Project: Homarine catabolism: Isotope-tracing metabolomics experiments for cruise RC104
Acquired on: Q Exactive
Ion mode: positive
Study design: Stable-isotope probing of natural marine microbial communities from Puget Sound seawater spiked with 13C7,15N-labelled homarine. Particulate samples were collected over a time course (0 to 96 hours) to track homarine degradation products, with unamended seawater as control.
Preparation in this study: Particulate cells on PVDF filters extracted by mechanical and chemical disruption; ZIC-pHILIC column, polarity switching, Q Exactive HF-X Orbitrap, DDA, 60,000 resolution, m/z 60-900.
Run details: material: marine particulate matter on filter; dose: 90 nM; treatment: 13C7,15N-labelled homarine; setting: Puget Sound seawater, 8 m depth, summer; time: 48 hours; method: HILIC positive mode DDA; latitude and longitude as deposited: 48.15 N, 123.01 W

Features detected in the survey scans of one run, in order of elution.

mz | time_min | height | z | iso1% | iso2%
328.9775 | 13.68 | 3.6e4 | - | - | -
412.9471 | 13.68 | 1.6e4 | - | - | -
280.9985 | 13.68 | 8.8e3 | - | - | -
102.0553 | 13.68 | 8.0e3 | - | - | -
158.1539 | 13.68 | 7.9e3 | - | - | -
383.3992 | 13.71 | 3.0e4 | - | - | -
74.5311 | 13.71 | 1.1e4 | - | - | -
160.0227 | 13.71 | 8.9e3 | - | - | -
179.0637 | 13.71 | 8.7e3 | - | - | -
164.1280 | 13.71 | 7.8e3 | - | - | -
232.9835 | 13.73 | 2.5e4 | - | - | -
303.9586 | 13.73 | 1.3e4 | - | - | -
319.1144 | 13.73 | 9.7e3 | - | - | -
243.0163 | 13.73 | 9.5e3 | - | - | -
165.1466 | 13.73 | 8.6e3 | - | - | -
648.8847 | 13.73 | 8.6e3 | - | - | -
268.9769 | 13.73 | 7.9e3 | - | - | -
172.1523 | 13.75 | 1.1e4 | - | - | -
83.0177 | 13.75 | 8.7e3 | - | - | -
140.9970 | 13.78 | 3.8e4 | - | - | -
525.8929 | 13.80 | 9.5e3 | - | - | -
178.0824 | 13.80 | 9.0e3 | - | - | -
123.0655 | 13.80 | 8.7e3 | - | - | -
195.9743 | 13.85 | 5.3e4 | - | - | -
143.0301 | 13.85 | 3.2e4 | - | - | -
171.9593 | 13.85 | 3.0e4 | - | - | -
173.9923 | 13.85 | 2.9e4 | - | - | -
222.0239 | 13.85 | 1.4e4 | - | - | -
122.6880 | 13.85 | 1.3e4 | - | - | -
123.3943 | 13.85 | 1.2e4 | - | - | -
345.9415 | 13.85 | 1.1e4 | - | - | -
497.9179 | 13.85 | 9.8e3 | - | - | -
309.9535 | 13.85 | 8.4e3 | - | - | -
492.3230 | 13.85 | 7.8e3 | - | - | -
102.0222 | 13.87 | 3.9e4 | - | - | -
267.9761 | 13.87 | 2.7e4 | 1 | 22 | -
142.0479 | 13.87 | 1.8e4 | - | - | -
346.9495 | 13.87 | 1.7e4 | - | - | -
259.0080 | 13.87 | 1.1e4 | - | - | -
224.9872 | 13.87 | 9.1e3 | - | - | -
